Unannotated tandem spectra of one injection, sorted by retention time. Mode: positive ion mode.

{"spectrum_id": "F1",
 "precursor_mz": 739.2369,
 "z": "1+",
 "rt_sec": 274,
 "peak_list": [[150.0903, 120], [489.1394, 77], [515.0724, 59], [664.2120, 774], [665.2240, 47], [698.1223, 88], [721.2351, 358], [721.2856, 47], [722.2343, 39], [739.2473, 1000]]}

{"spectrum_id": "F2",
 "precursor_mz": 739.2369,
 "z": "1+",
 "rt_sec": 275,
 "peak_list": [[150.0911, 59], [489.1448, 71], [490.1536, 48], [578.1542, 45], [646.2019, 224], [664.2180, 1000], [665.2230, 86], [693.2447, 49], [721.2399, 266], [739.2393, 107]]}

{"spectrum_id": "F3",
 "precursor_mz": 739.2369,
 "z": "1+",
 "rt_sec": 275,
 "peak_list": [[150.0907, 1000], [232.0960, 152], [234.1089, 157], [365.1033, 188], [414.1109, 177], [431.1101, 161], [561.1862, 105], [589.1878, 188], [664.2125, 152], [693.2463, 176]]}

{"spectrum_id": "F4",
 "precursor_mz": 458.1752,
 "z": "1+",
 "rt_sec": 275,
 "peak_list": [[213.1026, 783], [228.0760, 85], [440.1717, 1000]]}

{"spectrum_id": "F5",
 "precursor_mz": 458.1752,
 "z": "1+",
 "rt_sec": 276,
 "peak_list": [[213.1024, 744], [228.0762, 72], [440.1717, 1000], [458.1821, 510]]}

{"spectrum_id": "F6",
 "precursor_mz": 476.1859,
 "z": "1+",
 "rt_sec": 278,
 "peak_list": [[213.1030, 692], [228.0766, 72], [440.1726, 1000], [458.1828, 547], [476.1931, 114]]}

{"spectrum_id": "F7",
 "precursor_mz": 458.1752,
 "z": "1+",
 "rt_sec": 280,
 "peak_list": [[185.1071, 36], [213.1027, 790], [228.0771, 60], [440.1714, 1000], [458.1818, 557]]}

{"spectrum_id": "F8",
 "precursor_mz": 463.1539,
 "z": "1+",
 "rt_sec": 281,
 "peak_list": [[171.0916, 67], [199.0867, 523], [211.0865, 58], [229.0608, 209], [229.0974, 443], [241.0602, 111], [257.0922, 1000], [355.1544, 196], [383.1493, 179], [445.1501, 95]]}

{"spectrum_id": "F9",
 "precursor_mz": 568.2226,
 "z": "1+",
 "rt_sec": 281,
 "peak_list": [[185.0984, 493], [186.1061, 1000], [230.0947, 41], [506.2310, 106], [524.2421, 214]]}

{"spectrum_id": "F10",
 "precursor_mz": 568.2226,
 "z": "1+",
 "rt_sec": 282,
 "peak_list": [[60.0807, 46], [126.0244, 55], [127.0322, 164], [185.0984, 1000], [186.1059, 289]]}

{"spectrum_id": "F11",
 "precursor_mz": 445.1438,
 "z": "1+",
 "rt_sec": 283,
 "peak_list": [[199.0863, 76], [229.0601, 145], [229.0944, 23], [241.0624, 19], [257.0919, 144], [355.1539, 11], [383.1493, 110], [417.1520, 11], [427.1379, 128], [445.1501, 1000]]}

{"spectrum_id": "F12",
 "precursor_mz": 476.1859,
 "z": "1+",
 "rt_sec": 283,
 "peak_list": [[213.1024, 631], [228.0762, 78], [440.1724, 1000], [458.1822, 513], [476.1921, 103]]}

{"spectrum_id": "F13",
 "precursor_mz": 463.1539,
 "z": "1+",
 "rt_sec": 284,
 "peak_list": [[199.0858, 130], [229.0610, 187], [257.0924, 195], [383.1504, 85], [427.1401, 108], [445.1514, 1000]]}

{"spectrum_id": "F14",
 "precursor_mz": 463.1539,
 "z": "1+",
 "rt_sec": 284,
 "peak_list": [[171.0920, 72], [199.0866, 447], [229.0607, 164], [229.0970, 314], [241.0605, 69], [257.0927, 1000], [355.1556, 199], [383.1501, 163], [427.1389, 54], [445.1501, 89]]}

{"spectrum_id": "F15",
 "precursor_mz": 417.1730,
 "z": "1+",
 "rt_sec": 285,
 "peak_list": [[256.1348, 48], [332.0913, 163], [348.1093, 1000], [349.1165, 449], [350.1199, 39], [358.1653, 61], [374.1600, 103], [385.1509, 62], [386.1602, 140], [402.1547, 104]]}

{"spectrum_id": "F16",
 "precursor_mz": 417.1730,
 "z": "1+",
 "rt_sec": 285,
 "peak_list": [[289.0713, 112], [305.1029, 110], [316.0830, 112], [317.0911, 106], [332.0902, 354], [348.1094, 1000], [349.1147, 178], [374.1608, 184], [386.1605, 174], [402.1547, 86]]}

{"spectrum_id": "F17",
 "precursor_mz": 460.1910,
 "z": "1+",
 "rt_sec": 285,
 "peak_list": [[185.1072, 138], [213.1024, 1000], [230.0921, 171], [414.1893, 38], [424.1739, 38], [442.1867, 274]]}

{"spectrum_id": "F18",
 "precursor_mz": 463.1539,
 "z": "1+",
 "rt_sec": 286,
 "peak_list": [[199.0869, 84], [229.0601, 177], [257.0921, 187], [383.1483, 97], [427.1379, 91], [445.1511, 1000]]}

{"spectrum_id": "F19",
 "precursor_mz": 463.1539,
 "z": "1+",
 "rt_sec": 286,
 "peak_list": [[171.0913, 96], [199.0861, 546], [229.0612, 199], [229.0970, 454], [241.0600, 87], [257.0921, 1000], [355.1543, 197], [383.1499, 121], [427.1417, 87], [445.1504, 119]]}

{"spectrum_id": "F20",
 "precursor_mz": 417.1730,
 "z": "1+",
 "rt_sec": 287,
 "peak_list": [[332.0903, 57], [342.0425, 49], [348.1093, 363], [349.1159, 177], [350.1208, 27], [358.1664, 24], [374.1612, 65], [386.1601, 73], [402.1549, 39], [417.1792, 1000]]}

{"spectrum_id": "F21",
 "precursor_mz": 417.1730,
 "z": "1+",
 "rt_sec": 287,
 "peak_list": [[289.0717, 147], [314.0485, 124], [316.0809, 147], [317.0931, 94], [332.0900, 227], [342.0418, 143], [348.1093, 1000], [349.1145, 135], [374.1610, 181], [386.1598, 217]]}

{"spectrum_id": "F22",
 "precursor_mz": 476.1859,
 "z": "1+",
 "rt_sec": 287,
 "peak_list": [[185.1065, 40], [213.1019, 595], [228.0767, 59], [440.1708, 1000], [458.1819, 565], [476.1918, 111]]}

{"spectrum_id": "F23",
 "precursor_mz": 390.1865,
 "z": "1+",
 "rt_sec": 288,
 "peak_list": [[193.0719, 846], [198.1274, 88], [322.1297, 1000], [334.1297, 43]]}

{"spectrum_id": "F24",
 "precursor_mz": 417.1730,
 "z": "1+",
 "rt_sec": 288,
 "peak_list": [[256.1336, 56], [332.0917, 85], [342.0441, 62], [348.1086, 482], [349.1166, 117], [374.1587, 90], [385.1505, 25], [386.1595, 79], [402.1547, 55], [417.1784, 1000]]}

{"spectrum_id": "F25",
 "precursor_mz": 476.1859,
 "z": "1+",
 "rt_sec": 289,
 "peak_list": [[185.1071, 71], [186.2198, 102], [187.2255, 43], [213.1028, 784], [228.0745, 102], [440.1715, 1000], [441.1648, 43], [455.0209, 34], [458.1811, 775], [459.1822, 44]]}

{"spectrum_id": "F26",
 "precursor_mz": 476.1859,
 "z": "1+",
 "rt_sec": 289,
 "peak_list": [[185.1075, 77], [213.1024, 1000], [228.0760, 129], [440.1730, 116], [458.1831, 59]]}

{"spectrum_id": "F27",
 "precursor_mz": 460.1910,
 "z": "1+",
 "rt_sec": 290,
 "peak_list": [[185.1079, 81], [199.0886, 60], [213.1021, 1000], [214.1048, 45], [230.0924, 146], [244.0685, 32], [414.1932, 76], [424.1766, 61], [442.1880, 223]]}

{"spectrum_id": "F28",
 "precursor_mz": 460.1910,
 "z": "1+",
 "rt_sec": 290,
 "peak_list": [[144.0803, 104], [168.0828, 35], [185.1078, 1000], [188.0795, 64], [213.1013, 222], [230.0926, 42]]}

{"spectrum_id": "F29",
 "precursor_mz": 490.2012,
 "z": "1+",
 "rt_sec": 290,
 "peak_list": [[185.1079, 78], [213.1031, 1000], [228.0768, 174], [260.1026, 60], [454.1873, 75], [472.1977, 201]]}

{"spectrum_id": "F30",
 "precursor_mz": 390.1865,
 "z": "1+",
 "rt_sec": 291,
 "peak_list": [[191.0564, 31], [193.0725, 586], [198.1285, 53], [322.1300, 1000], [334.1306, 31]]}

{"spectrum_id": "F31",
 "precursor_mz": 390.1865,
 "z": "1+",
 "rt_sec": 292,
 "peak_list": [[162.0302, 44], [191.0565, 61], [192.0644, 51], [193.0722, 833], [198.1269, 119], [261.1377, 45], [322.1294, 1000], [323.1296, 49], [334.1303, 64], [390.1922, 900]]}

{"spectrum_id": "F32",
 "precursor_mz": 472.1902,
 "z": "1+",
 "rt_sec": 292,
 "peak_list": [[185.1082, 118], [213.1023, 1000], [228.0765, 197], [454.1867, 83]]}

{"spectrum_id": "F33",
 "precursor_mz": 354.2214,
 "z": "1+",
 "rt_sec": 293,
 "peak_list": [[62.0601, 1000], [165.0539, 406], [167.0710, 36], [293.1743, 892], [354.2261, 604]]}

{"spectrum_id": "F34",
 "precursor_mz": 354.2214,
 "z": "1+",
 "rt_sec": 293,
 "peak_list": [[57.0687, 38], [62.0603, 324], [163.0385, 48], [165.0545, 1000], [275.1653, 62], [293.1734, 141]]}

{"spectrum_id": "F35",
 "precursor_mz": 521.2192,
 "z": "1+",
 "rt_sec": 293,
 "peak_list": [[178.0905, 39], [183.1174, 39], [211.1100, 198], [220.0966, 402], [256.1337, 61], [284.1281, 114], [302.1369, 68], [415.1423, 45], [503.2184, 46], [521.2261, 1000]]}

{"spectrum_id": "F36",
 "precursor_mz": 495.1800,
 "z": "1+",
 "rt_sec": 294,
 "peak_list": [[191.0810, 142], [197.1075, 366], [200.0943, 80], [225.1021, 210], [269.1284, 151], [397.1659, 167], [415.1765, 1000], [459.1650, 170], [460.1733, 479], [477.1762, 110]]}

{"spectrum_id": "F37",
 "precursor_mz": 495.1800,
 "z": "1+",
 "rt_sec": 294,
 "peak_list": [[191.0812, 154], [197.1074, 1000], [200.0945, 216], [213.1019, 222], [225.1018, 163], [241.0966, 90], [269.1280, 79], [270.0996, 123], [287.1030, 74], [460.1746, 75]]}

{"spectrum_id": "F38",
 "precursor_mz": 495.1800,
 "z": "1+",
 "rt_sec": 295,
 "peak_list": [[191.0814, 117], [197.1073, 326], [200.0944, 110], [225.1022, 236], [269.1287, 139], [397.1649, 129], [415.1756, 1000], [459.1646, 167], [460.1737, 426], [495.1872, 798]]}

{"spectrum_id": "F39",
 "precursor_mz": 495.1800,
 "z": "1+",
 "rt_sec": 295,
 "peak_list": [[191.0815, 120], [197.1078, 1000], [200.0945, 206], [213.1024, 189], [225.1019, 169], [241.0969, 72], [269.1282, 102], [270.0995, 101], [287.1023, 74], [397.1651, 77]]}

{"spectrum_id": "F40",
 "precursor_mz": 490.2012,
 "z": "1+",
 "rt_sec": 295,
 "peak_list": [[185.1070, 77], [213.1025, 1000], [228.0768, 157], [260.1030, 54], [454.1855, 76], [472.1971, 172]]}

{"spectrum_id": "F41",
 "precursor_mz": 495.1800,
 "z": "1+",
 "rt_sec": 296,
 "peak_list": [[191.0807, 145], [197.1073, 328], [225.1014, 207], [269.1280, 148], [397.1645, 110], [415.1757, 1000], [459.1658, 251], [460.1737, 394], [477.1767, 117], [495.1865, 872]]}

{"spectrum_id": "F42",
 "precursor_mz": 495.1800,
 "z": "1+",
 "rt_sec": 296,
 "peak_list": [[191.0806, 161], [197.1075, 1000], [200.0942, 184], [213.1015, 167], [225.1012, 192], [241.0962, 91], [269.1276, 91], [270.1000, 114], [397.1632, 87], [460.1737, 88]]}

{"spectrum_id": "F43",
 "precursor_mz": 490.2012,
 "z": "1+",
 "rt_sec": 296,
 "peak_list": [[213.1016, 152], [228.0749, 34], [260.1015, 45], [454.1841, 40], [472.1976, 1000], [490.2073, 101]]}

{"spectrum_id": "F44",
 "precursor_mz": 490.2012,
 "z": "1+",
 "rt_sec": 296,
 "peak_list": [[185.1067, 95], [213.1020, 1000], [214.1036, 34], [228.0766, 152], [260.1023, 59], [454.1850, 102], [472.1967, 181]]}

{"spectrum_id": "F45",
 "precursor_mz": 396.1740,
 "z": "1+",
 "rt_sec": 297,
 "peak_list": [[43.0179, 100], [121.0648, 102], [128.0694, 71], [135.0802, 571], [163.0754, 606], [216.1026, 196], [234.1124, 1000], [378.1693, 601], [379.1714, 60], [396.1792, 232]]}

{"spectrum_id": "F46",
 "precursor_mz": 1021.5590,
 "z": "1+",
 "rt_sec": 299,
 "peak_list": [[72.0806, 153], [120.0805, 40], [166.0862, 47], [219.1496, 202], [247.1444, 741], [265.1552, 1000], [301.1917, 57], [346.2124, 558], [511.2915, 891], [512.2942, 57]]}

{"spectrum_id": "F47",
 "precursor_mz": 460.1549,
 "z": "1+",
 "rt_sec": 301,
 "peak_list": [[185.1066, 31], [201.1014, 94], [213.1025, 1000], [230.0564, 515], [242.0561, 446], [442.1513, 568], [442.1832, 105]]}

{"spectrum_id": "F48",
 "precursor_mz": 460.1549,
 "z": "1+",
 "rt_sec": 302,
 "peak_list": [[185.1079, 40], [201.1022, 150], [213.1024, 1000], [230.0564, 595], [230.0920, 36], [242.0557, 283], [442.1510, 507], [442.1856, 226]]}

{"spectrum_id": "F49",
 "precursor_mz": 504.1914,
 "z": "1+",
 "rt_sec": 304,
 "peak_list": [[204.0637, 160], [253.1564, 141], [279.1369, 54], [297.1458, 214], [302.0988, 104], [323.1256, 65], [398.1194, 59], [442.1968, 30], [460.2086, 1000]]}

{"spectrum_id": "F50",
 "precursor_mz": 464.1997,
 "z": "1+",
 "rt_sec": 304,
 "peak_list": [[136.0755, 96], [182.0794, 81], [227.1062, 169], [265.1220, 150], [283.1325, 375], [390.2067, 86], [418.2000, 224], [436.2069, 85], [446.1953, 818], [464.2062, 1000]]}

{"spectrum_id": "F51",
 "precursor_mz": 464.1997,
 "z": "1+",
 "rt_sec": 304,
 "peak_list": [[136.0754, 290], [165.0549, 216], [182.0786, 208], [199.1125, 328], [227.1072, 713], [237.1267, 709], [255.1382, 472], [283.1320, 1000], [418.2037, 232], [446.1940, 868]]}

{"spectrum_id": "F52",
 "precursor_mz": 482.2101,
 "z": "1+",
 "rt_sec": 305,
 "peak_list": [[159.1167, 168], [227.1068, 392], [237.1272, 191], [245.1167, 160], [255.1371, 242], [265.1219, 151], [283.1331, 620], [418.2003, 295], [446.1964, 1000], [464.2065, 543]]}

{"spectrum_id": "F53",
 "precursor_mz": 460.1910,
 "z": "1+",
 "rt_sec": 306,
 "peak_list": [[185.1075, 138], [213.1025, 1000], [230.0923, 188], [442.1876, 215]]}

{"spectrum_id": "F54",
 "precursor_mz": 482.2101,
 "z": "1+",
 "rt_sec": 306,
 "peak_list": [[227.1057, 338], [237.1265, 172], [245.1165, 180], [255.1388, 273], [265.1223, 176], [283.1325, 471], [301.1416, 164], [418.2006, 277], [446.1957, 1000], [464.2068, 360]]}

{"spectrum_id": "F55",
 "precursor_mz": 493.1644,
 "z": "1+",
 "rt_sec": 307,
 "peak_list": [[197.1073, 735], [213.1020, 64], [225.1019, 542], [287.0990, 44], [371.1499, 1000], [372.1513, 43], [415.1394, 48], [416.1473, 211], [475.1598, 72], [493.1712, 477]]}

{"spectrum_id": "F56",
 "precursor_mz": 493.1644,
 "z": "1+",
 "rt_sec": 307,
 "peak_list": [[156.0801, 43], [197.1072, 1000], [213.1025, 100], [225.1018, 167], [241.0965, 38], [270.0998, 46], [287.1025, 43], [371.1504, 36]]}

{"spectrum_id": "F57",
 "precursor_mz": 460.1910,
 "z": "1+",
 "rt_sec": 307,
 "peak_list": [[185.1075, 129], [213.1027, 1000], [230.0925, 195], [442.1879, 221]]}

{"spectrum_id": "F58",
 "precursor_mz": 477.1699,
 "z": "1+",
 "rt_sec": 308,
 "peak_list": [[185.1070, 81], [213.1025, 721], [229.0605, 139], [241.0607, 90], [243.1129, 401], [271.1082, 1000], [369.1709, 214], [397.1660, 312], [441.1560, 90], [459.1667, 348]]}

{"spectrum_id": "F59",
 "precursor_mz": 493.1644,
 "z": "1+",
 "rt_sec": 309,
 "peak_list": [[185.0707, 52], [197.1077, 897], [213.1025, 137], [225.1020, 442], [287.1011, 88], [371.1505, 1000], [415.1419, 70], [416.1459, 260], [475.1597, 116], [493.1703, 547]]}

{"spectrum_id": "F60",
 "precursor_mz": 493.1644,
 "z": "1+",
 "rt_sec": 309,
 "peak_list": [[147.0547, 48], [156.0807, 39], [197.1076, 1000], [198.1105, 52], [213.1034, 139], [225.1014, 154], [241.0957, 37], [270.1004, 37], [287.1021, 40], [371.1503, 40]]}

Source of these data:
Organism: Penicillium atrosanguineum
Mass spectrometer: 6545 Q-TOF LC/MS
Preparation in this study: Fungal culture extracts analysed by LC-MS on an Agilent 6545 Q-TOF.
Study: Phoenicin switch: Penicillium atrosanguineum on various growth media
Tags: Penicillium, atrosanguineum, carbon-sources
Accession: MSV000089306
